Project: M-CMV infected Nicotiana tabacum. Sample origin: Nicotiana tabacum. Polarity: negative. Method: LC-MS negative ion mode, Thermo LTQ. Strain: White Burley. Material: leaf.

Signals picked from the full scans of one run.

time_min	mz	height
2.50	194.0	8.9e2
2.50	552.6	8.5e2
2.50	529.4	7.3e2
2.51	417.3	2.6e3
2.51	527.1	1.0e3
2.51	358.3	9.3e2
2.51	379.3	8.3e2
2.51	663.2	8.3e2
2.51	573.4	8.0e2
2.51	593.2	7.5e2
2.51	405.3	1.0e3
2.51	373.2	9.2e2
2.51	419.3	9.0e2
2.51	481.0	7.6e2
2.51	272.8	7.3e2
2.52	554.2	1.6e3
2.52	275.2	8.6e2
2.53	416.2	1.6e3
2.53	389.0	1.4e3
2.53	354.8	1.2e3
2.53	391.1	1.0e3
2.53	524.1	7.2e2
2.54	706.4	1.5e3
2.54	356.1	1.4e3
2.54	322.2	8.9e2
2.54	452.4	8.2e2
2.55	244.9	1.8e3
2.55	431.3	1.5e3
2.55	317.3	1.0e3
2.55	335.2	9.3e2
2.56	344.2	4.5e3
2.56	567.2	3.0e3
2.56	320.4	2.0e3
2.56	261.1	1.9e3
2.56	327.0	1.2e3
2.56	432.4	1.1e3
2.56	282.4	1.0e3
2.56	439.3	1.0e3
2.56	504.4	9.1e2
2.57	367.1	4.9e3
2.57	433.3	1.8e3
2.57	397.2	1.8e3
2.57	329.2	1.0e3
2.57	713.5	8.4e2
2.58	361.2	5.1e3
2.58	714.5	2.9e3
2.58	286.1	1.7e3
2.58	321.3	1.1e3
2.58	244.3	1.1e3
2.59	285.2	2.0e3
2.59	357.3	1.5e3
2.59	366.6	1.0e3
2.59	713.9	8.3e2
2.59	443.0	7.8e2
2.60	200.1	1.6e3
2.60	499.3	1.6e3
2.60	570.5	8.9e2
2.60	489.4	7.3e2
2.60	718.4	1.1e3
2.60	160.1	9.3e2
2.61	403.2	3.3e3
2.61	803.4	2.8e3
2.61	401.0	9.8e2
2.61	258.7	9.2e2
2.62	405.1	4.7e3
2.62	816.3	4.5e3
2.62	254.6	4.0e3
2.62	353.1	7.9e2
2.63	214.2	3.2e3
2.63	215.1	1.4e3
2.63	263.1	1.1e3
2.64	342.2	5.2e3
2.64	830.4	3.8e3
2.64	567.1	3.8e3
2.64	275.9	1.6e3
2.64	429.2	1.4e3
2.64	299.2	1.4e3
2.64	475.3	1.3e3
2.64	474.2	1.1e3
2.64	518.4	9.7e2
2.64	781.3	1.0e3
2.64	351.3	9.2e2
2.64	414.5	8.6e2
2.64	551.3	7.6e2
2.64	631.3	7.4e2
2.64	458.4	7.2e2
2.65	111.2	2.7e3
2.65	354.2	1.6e3
2.65	331.3	9.8e2
2.66	311.0	5.0e3
2.66	788.2	3.3e3
2.66	463.3	2.5e3
2.66	539.2	1.8e3
2.66	439.0	1.2e3
2.66	859.4	1.1e3
2.66	393.0	9.9e2
2.66	259.1	9.6e2
2.66	854.4	9.4e2
2.66	301.2	9.3e2
2.66	853.4	8.0e2
2.66	410.3	7.5e2
2.67	523.3	1.3e3
2.67	335.3	1.2e3
2.67	700.2	1.2e3
2.67	370.4	9.9e2
2.68	243.1	3.0e3
2.68	461.3	8.2e2
2.69	467.3	4.0e3
2.69	365.1	3.6e3
2.69	518.1	1.2e3
2.69	530.4	8.5e2
2.69	639.0	1.7e3
2.69	359.2	1.6e3
2.69	358.2	1.1e3
2.69	453.2	9.3e2
2.69	661.3	8.9e2
2.69	496.8	8.6e2
2.70	275.1	4.0e3
2.70	341.0	1.8e3
2.70	465.2	1.4e3
2.70	222.1	9.5e2
2.70	407.3	8.4e2
2.70	385.2	7.9e2
2.71	235.1	4.8e3
2.71	517.2	2.7e3
2.72	305.0	2.2e3
2.72	250.9	1.9e3
2.72	620.2	1.7e3
2.72	836.4	1.1e3
2.72	389.0	1.0e3
2.73	619.0	2.1e3
2.73	706.3	1.9e3
2.73	271.2	1.4e3
2.73	475.4	1.3e3
2.73	272.3	7.3e2
2.73	481.2	3.9e3
2.73	495.3	2.5e3
2.73	460.5	1.1e3
2.73	690.2	8.5e2
2.73	651.2	8.2e2
2.74	417.3	1.7e3
2.74	345.3	1.4e3
2.75	359.2	1.8e3
2.75	364.7	1.0e3
2.75	373.0	8.1e2
2.75	316.3	7.8e2
2.76	243.2	3.2e3
2.76	341.1	2.1e3
2.76	315.0	9.3e2
2.76	818.3	9.3e2
2.76	802.0	7.7e2
2.77	471.0	4.6e3
2.77	236.8	4.0e3
2.77	387.2	3.4e3
2.77	769.4	1.2e3
2.77	259.1	1.2e3
2.77	350.3	9.6e2
2.77	520.5	8.5e2
2.77	593.6	8.3e2
2.78	683.1	5.8e3
2.78	178.4	2.7e3
2.78	189.1	1.5e3
2.78	291.2	1.3e3
2.78	351.2	1.1e3
2.78	497.4	8.1e2
2.78	521.4	7.6e2
2.78	670.4	4.0e3
2.78	367.2	3.4e3
2.78	347.1	2.6e3
2.78	586.4	1.7e3
2.78	837.5	1.2e3
2.78	428.3	9.8e2
2.78	581.2	8.5e2
2.78	443.3	8.5e2
2.78	839.5	7.5e2
2.79	303.1	3.2e3
2.79	395.2	2.5e3
2.79	510.5	1.5e3
2.79	441.3	1.2e3
2.79	494.4	1.2e3
2.80	449.2	2.9e3
2.80	549.2	2.2e3
2.80	450.2	1.5e3
2.80	224.0	1.3e3
2.81	539.2	2.4e3
2.81	706.4	2.3e3
2.81	224.2	1.1e3
2.81	319.4	1.0e3
2.81	511.4	8.8e2
2.81	668.3	8.2e2
2.81	708.3	8.1e2
2.82	697.1	4.0e3
2.82	250.6	1.9e3
2.82	719.3	8.1e2
2.82	474.9	1.7e3
2.82	403.1	1.7e3
2.82	470.4	8.2e2
2.83	514.5	1.6e3
2.83	415.2	1.5e3
2.83	257.2	1.1e3
2.83	537.2	1.0e3
2.83	160.2	1.0e3
2.83	265.0	8.1e2
2.83	846.2	8.0e2
2.84	417.3	1.9e3
2.84	329.0	1.4e3
2.84	550.2	1.1e3
2.85	236.5	1.9e3
2.85	425.1	1.4e3
2.85	453.3	1.1e3
2.85	501.1	7.3e2
2.86	507.3	1.2e3
2.86	273.0	7.5e2
2.86	490.3	7.5e2
2.86	485.5	7.3e2
2.86	263.1	3.1e3
2.86	254.5	2.9e3
2.86	250.3	1.8e3
2.86	264.2	1.3e3
2.86	314.6	8.7e2
2.86	442.2	8.5e2
2.87	435.1	1.8e3
2.87	413.2	1.5e3
2.87	247.2	1.4e3
2.87	670.3	1.0e3
2.87	479.2	8.7e2
2.87	495.3	7.8e2
2.88	455.4	1.5e3
2.88	524.9	9.5e2
2.88	630.4	8.1e2
2.88	391.2	7.4e2
2.89	819.1	3.4e3
2.89	837.1	3.1e3
2.89	222.6	3.0e3
2.89	386.3	2.7e3
2.89	236.9	2.4e3
2.89	405.2	2.2e3
2.89	515.4	7.3e2
2.89	649.5	7.2e2
2.90	838.1	3.0e3
2.90	409.2	2.4e3
2.90	299.2	2.3e3
2.90	450.2	1.9e3
2.90	418.3	1.4e3
2.90	246.9	1.1e3
2.90	593.2	1.1e3
2.90	818.1	1.1e3
2.90	836.2	9.6e2
2.90	487.0	9.0e2
2.90	444.1	7.9e2
2.90	508.9	7.8e2
2.91	431.0	5.3e3
2.91	894.4	2.3e3
2.91	547.3	1.2e3
2.91	110.1	9.6e2
2.91	682.9	8.9e2
2.91	466.4	8.4e2
2.91	229.1	3.0e3
2.91	296.1	1.5e3
2.91	429.3	1.5e3
2.91	708.6	1.2e3
2.91	300.3	9.1e2
2.91	915.3	7.6e2
2.92	342.9	2.0e3
2.92	379.3	1.7e3
2.92	481.2	1.2e3
2.92	859.1	1.1e3
2.92	563.3	1.1e3
2.92	647.4	1.1e3
2.92	721.3	9.9e2
2.92	864.2	9.6e2
2.92	586.4	9.0e2
2.92	457.2	8.8e2
2.92	663.3	7.7e2
2.93	642.3	1.7e3
2.93	578.3	1.5e3
2.93	415.3	1.4e3
2.93	825.2	1.4e3
2.93	329.3	1.3e3
2.93	601.1	1.2e3
2.93	455.1	1.2e3
2.93	307.2	1.1e3
2.93	440.2	1.0e3
2.93	272.1	9.8e2
2.93	997.6	8.9e2
2.94	636.2	4.9e3
2.94	233.9	4.6e3
2.94	855.0	3.9e3
2.94	261.8	3.9e3
2.94	236.0	3.8e3
2.94	622.3	3.7e3
2.94	261.0	3.6e3
2.94	819.1	3.5e3
2.94	245.9	3.0e3
2.94	244.9	2.6e3
2.94	437.1	2.5e3
2.94	857.1	2.2e3
2.94	600.2	2.2e3
2.94	841.1	2.1e3
2.94	305.3	2.1e3
2.94	453.1	1.9e3
2.94	641.7	1.9e3
2.94	503.7	1.8e3
2.94	439.1	1.8e3
2.94	258.8	1.7e3
2.94	843.3	1.6e3
2.94	484.8	1.4e3
2.94	238.0	1.4e3
2.94	451.2	1.3e3
2.94	506.0	1.2e3
2.94	462.4	1.2e3
2.94	839.2	1.1e3
2.94	306.2	8.3e2
2.94	614.2	7.5e2
2.94	709.6	7.3e2
2.94	821.0	4.7e3
2.94	293.2	4.2e3
2.94	284.1	4.1e3
2.94	467.3	3.9e3
2.94	638.2	3.7e3
2.94	363.2	2.0e3
2.94	640.1	2.0e3
2.94	496.6	1.8e3
2.94	263.0	1.6e3
2.94	385.2	1.5e3
2.94	536.3	1.4e3
2.94	378.2	1.2e3
2.94	312.5	1.1e3
2.94	361.4	1.1e3
2.94	491.4	1.0e3
2.94	210.1	9.2e2
2.94	611.4	8.5e2
2.94	564.4	8.3e2
2.94	716.6	8.0e2
2.95	175.1	3.6e3
2.95	312.9	2.3e3
2.95	471.2	2.2e3
2.95	373.3	1.9e3
2.95	216.2	1.9e3
2.95	533.4	1.5e3
2.95	535.4	1.5e3
2.95	359.3	1.2e3
2.95	607.5	1.2e3
2.95	602.4	9.2e2
2.95	734.0	7.7e2
2.95	566.3	7.4e2
2.96	347.2	1.6e3
2.96	315.9	1.1e3
2.96	667.1	8.7e2
2.96	351.3	3.4e3
2.96	111.2	3.1e3
2.96	740.3	1.9e3
2.96	922.9	1.4e3
2.96	465.2	7.8e2
2.97	106.3	2.7e3
2.97	551.4	9.7e2
2.97	860.6	7.9e2
2.98	414.4	3.1e3
2.98	725.3	1.8e3
2.98	428.2	1.2e3
2.98	764.6	1.1e3
2.98	533.1	8.2e2
2.98	463.3	7.7e2
2.99	519.1	2.8e3
2.99	745.4	1.2e3
2.99	174.3	7.7e2
3.00	499.2	4.7e3
3.00	855.2	2.5e3
3.00	236.5	2.1e3
3.00	366.2	1.8e3
3.00	280.7	1.7e3
3.00	794.5	7.4e2
3.00	587.3	7.4e2
3.00	367.2	7.4e2
3.01	554.8	2.0e3
3.01	156.3	1.7e3
3.01	593.4	1.5e3
3.01	417.3	1.2e3
3.01	377.1	8.1e2
3.01	893.4	3.1e3
3.01	352.2	1.8e3
3.01	411.2	1.5e3
3.01	353.2	1.0e3
3.01	329.0	9.4e2
3.01	291.2	7.3e2
3.02	481.2	3.8e3
3.02	887.4	1.5e3
3.02	266.8	9.6e2
3.03	177.1	4.0e3
3.03	341.1	2.3e3
3.03	776.6	7.8e2
3.04	449.1	2.6e3
3.04	205.1	1.5e3
3.04	224.1	1.5e3
3.04	871.4	1.2e3
3.04	697.4	1.1e3
3.04	739.3	8.5e2
3.04	425.2	7.3e2
3.05	250.5	2.7e3
3.05	621.2	2.3e3
